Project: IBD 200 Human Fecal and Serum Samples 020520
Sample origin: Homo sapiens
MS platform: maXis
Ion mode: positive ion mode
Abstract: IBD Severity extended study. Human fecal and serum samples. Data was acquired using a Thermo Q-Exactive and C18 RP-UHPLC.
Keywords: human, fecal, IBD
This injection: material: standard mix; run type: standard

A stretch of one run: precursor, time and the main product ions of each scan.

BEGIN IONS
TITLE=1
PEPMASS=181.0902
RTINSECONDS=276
179.0801 15
178.0780 100
177.0682 15
176.0638 7
152.0636 14
151.0537 3
150.0472 4
122.9530 4
END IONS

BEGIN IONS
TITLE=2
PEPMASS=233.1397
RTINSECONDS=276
219.1141 9
218.1093 51
217.1027 47
216.0932 12
215.0875 13
205.1009 22
204.0926 45
203.0867 100
202.0788 35
192.0926 15
191.0865 54
190.0776 17
189.0689 9
179.0869 5
178.0793 32
165.0722 7
155.0864 10
155.0612 5
153.0695 6
141.0708 12
129.0701 13
128.0629 11
127.0560 4
117.0706 21
115.0544 30
105.0703 19
103.0538 11
91.0551 46
END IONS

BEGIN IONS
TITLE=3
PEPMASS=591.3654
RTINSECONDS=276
280.1987 3
279.1932 20
278.1917 100
234.1342 1
233.1324 15
191.0882 1
117.0696 2
91.0545 2
END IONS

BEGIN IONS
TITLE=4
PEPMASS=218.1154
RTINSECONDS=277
216.0930 12
215.0867 42
204.0887 9
203.0855 75
202.0784 100
201.0777 6
191.0872 6
140.9112 4
END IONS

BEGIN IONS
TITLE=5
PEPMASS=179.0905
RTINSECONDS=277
177.0708 88
176.0622 75
168.0626 15
152.0631 100
151.0532 28
128.0648 14
126.0458 11
112.9916 14
END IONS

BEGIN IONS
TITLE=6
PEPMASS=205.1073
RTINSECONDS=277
203.0850 81
202.0772 100
201.0751 5
191.0845 8
190.0785 12
189.0748 18
178.0783 30
165.0722 10
153.0752 4
137.0085 5
128.0658 8
127.0559 15
91.0561 8
84.9608 16
END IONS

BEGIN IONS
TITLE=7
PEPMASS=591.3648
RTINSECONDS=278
454.8285 4
431.9249 4
350.1003 17
349.2079 4
280.1995 8
279.1961 17
278.1913 100
261.1103 9
234.1362 5
233.1332 21
124.0864 5
END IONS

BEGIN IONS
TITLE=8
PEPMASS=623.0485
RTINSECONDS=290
559.0178 6
558.0173 33
541.0083 9
540.0060 100
478.9886 5
477.9891 34
475.9942 20
457.9851 5
455.9892 21
415.9753 11
413.9803 8
393.9724 18
353.9556 4
351.9615 6
331.9538 8
329.9633 5
END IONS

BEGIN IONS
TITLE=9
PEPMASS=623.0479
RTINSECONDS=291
558.0189 39
541.0099 12
540.0063 100
477.9897 37
475.9956 22
455.9893 18
415.9740 12
413.9785 11
393.9721 25
353.9619 5
351.9645 7
331.9541 11
289.9420 5
END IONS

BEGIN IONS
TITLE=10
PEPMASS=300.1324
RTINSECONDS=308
286.1101 2
269.1008 17
268.0978 100
240.1031 2
213.1118 4
212.1087 26
185.1146 2
184.1133 21
END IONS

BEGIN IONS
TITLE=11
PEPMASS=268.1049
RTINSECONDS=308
213.1113 6
212.1079 26
185.1155 15
184.1134 100
183.1029 4
168.0810 3
END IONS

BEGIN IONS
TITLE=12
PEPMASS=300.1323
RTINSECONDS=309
286.1079 3
269.1013 16
268.0984 100
213.1117 5
212.1087 24
185.1159 4
184.1129 22
183.1035 1
END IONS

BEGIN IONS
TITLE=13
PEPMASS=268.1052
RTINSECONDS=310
240.1009 3
213.1064 4
212.1081 57
200.1086 2
196.1169 6
188.9197 4
185.1139 10
184.1129 100
183.1051 4
180.0770 3
156.0821 11
147.9225 2
END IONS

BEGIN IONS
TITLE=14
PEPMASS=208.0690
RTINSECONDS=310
184.1153 100
84.9606 60
82.9817 42
70.9804 74
END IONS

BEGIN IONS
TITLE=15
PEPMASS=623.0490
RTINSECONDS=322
558.0162 28
541.0066 14
540.0081 100
478.9899 6
477.9903 35
475.9933 19
457.9826 5
455.9885 17
415.9740 16
413.9775 13
393.9715 18
353.9581 6
351.9609 5
331.9568 5
289.9445 6
287.9463 5
END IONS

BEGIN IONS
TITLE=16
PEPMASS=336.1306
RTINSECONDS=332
316.0978 6
309.0928 19
308.0913 100
280.0734 6
269.0999 10
268.0941 9
241.0745 5
240.0728 11
212.1118 6
END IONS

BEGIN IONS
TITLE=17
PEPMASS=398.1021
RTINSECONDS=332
388.0697 14
370.0597 24
360.0837 7
346.0969 18
342.0636 11
336.1222 18
335.1040 17
334.0954 50
328.0874 10
317.0905 22
316.0862 100
310.0761 12
299.0777 10
298.0741 91
295.1133 6
294.1006 22
282.0858 6
281.0663 13
280.0648 78
277.0981 13
276.0910 32
269.0986 6
268.0972 12
259.0871 13
258.0803 79
256.0602 10
241.0761 8
240.0716 63
END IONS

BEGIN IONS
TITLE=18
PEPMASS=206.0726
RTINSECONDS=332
196.1169 8
184.1140 100
148.0855 8
103.0090 18
84.9967 20
82.9797 14
56.9663 13
END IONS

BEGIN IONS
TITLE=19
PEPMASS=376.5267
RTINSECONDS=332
370.1020 3
337.1234 20
336.1221 100
322.1052 4
316.0898 3
309.0943 2
308.0923 7
269.0961 2
268.0974 17
240.0732 2
212.1090 3
174.9747 2
END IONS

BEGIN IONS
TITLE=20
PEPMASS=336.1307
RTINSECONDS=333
334.0959 11
317.0897 16
316.0870 20
309.0920 7
308.0902 48
302.0681 3
299.0796 18
298.0761 30
294.1010 3
292.0848 3
284.0601 4
281.0689 18
280.0661 26
277.0951 5
276.0920 11
270.1032 9
269.1015 60
268.0976 100
259.0841 5
258.0813 13
256.0657 5
241.0732 7
240.0712 16
214.1165 3
213.1120 17
212.1087 31
185.1168 13
184.1127 32
END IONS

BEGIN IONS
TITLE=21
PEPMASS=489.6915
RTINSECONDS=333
344.1150 2
343.1212 11
342.1185 100
335.1111 2
334.1169 8
333.1136 80
329.1063 1
328.1031 12
319.0980 7
314.0871 2
268.0980 2
END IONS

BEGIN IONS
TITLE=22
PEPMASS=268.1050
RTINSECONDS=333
240.1020 1
213.1114 6
212.1082 42
196.1128 3
185.1166 14
184.1130 100
183.1058 2
182.0979 1
168.0821 2
167.0744 1
157.0863 1
156.0816 7
154.0655 1
129.0701 1
128.0628 1
END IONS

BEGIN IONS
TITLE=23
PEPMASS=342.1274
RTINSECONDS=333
340.1312 6
339.1319 3
334.1120 4
333.3879 2
333.2686 3
333.1165 7
329.1033 2
328.1066 17
327.0792 3
327.0443 2
326.0488 3
324.0559 4
319.0994 9
314.0878 17
305.0813 10
298.0768 5
297.1028 2
286.1056 3
285.0990 2
280.0670 5
276.0904 8
269.1035 14
268.0975 100
258.0877 5
240.0649 3
215.0629 2
212.1108 4
184.1117 2
END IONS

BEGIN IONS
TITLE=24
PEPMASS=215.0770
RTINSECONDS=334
213.1118 19
212.1080 100
200.1077 3
196.1149 5
195.0582 2
190.1247 8
190.0811 4
188.1076 5
185.1169 16
184.1132 79
167.0748 3
162.0899 11
158.9324 3
156.0853 3
155.0710 3
140.9155 2
131.9972 2
128.0641 3
121.0180 5
114.9983 3
113.9672 3
106.9977 5
103.0068 15
100.9920 2
84.9964 20
82.9790 5
56.9656 18
END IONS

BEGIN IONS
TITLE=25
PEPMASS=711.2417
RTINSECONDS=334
418.1068 2
417.1059 15
416.1024 68
400.0956 3
399.0962 20
398.0914 100
370.0598 1
337.1238 1
336.1227 6
END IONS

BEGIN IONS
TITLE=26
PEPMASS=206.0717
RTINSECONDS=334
197.1163 3
196.1147 10
185.1169 11
184.1143 100
174.9553 3
156.0846 5
154.0718 3
121.0175 7
115.9997 3
103.0076 15
84.9964 32
84.9607 4
82.9808 5
56.9653 15
END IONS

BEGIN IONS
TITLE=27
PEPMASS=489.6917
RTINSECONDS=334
344.1159 3
343.1211 11
342.1185 100
335.1110 2
334.1165 8
333.1135 79
329.1060 1
328.1032 17
319.0983 10
314.0883 3
305.0806 1
268.0981 2
END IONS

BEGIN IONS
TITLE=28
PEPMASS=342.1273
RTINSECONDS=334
340.1353 12
333.1138 11
329.1062 4
328.1033 25
319.0995 13
316.0839 3
314.0869 14
305.0815 7
298.0850 3
294.0981 3
280.0649 4
276.0947 3
275.0432 3
270.1048 3
269.1008 17
268.0978 100
256.0634 4
240.0726 5
212.1069 5
186.0934 4
END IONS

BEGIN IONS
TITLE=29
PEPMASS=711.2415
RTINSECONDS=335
418.1038 3
417.1043 17
416.1023 68
402.0842 2
400.0986 4
399.0960 24
398.0922 100
370.0645 1
337.1258 3
336.1221 6
END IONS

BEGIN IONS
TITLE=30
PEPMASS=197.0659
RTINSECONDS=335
185.1171 23
184.1117 100
168.0827 6
156.0800 12
84.9975 39
56.9646 7
END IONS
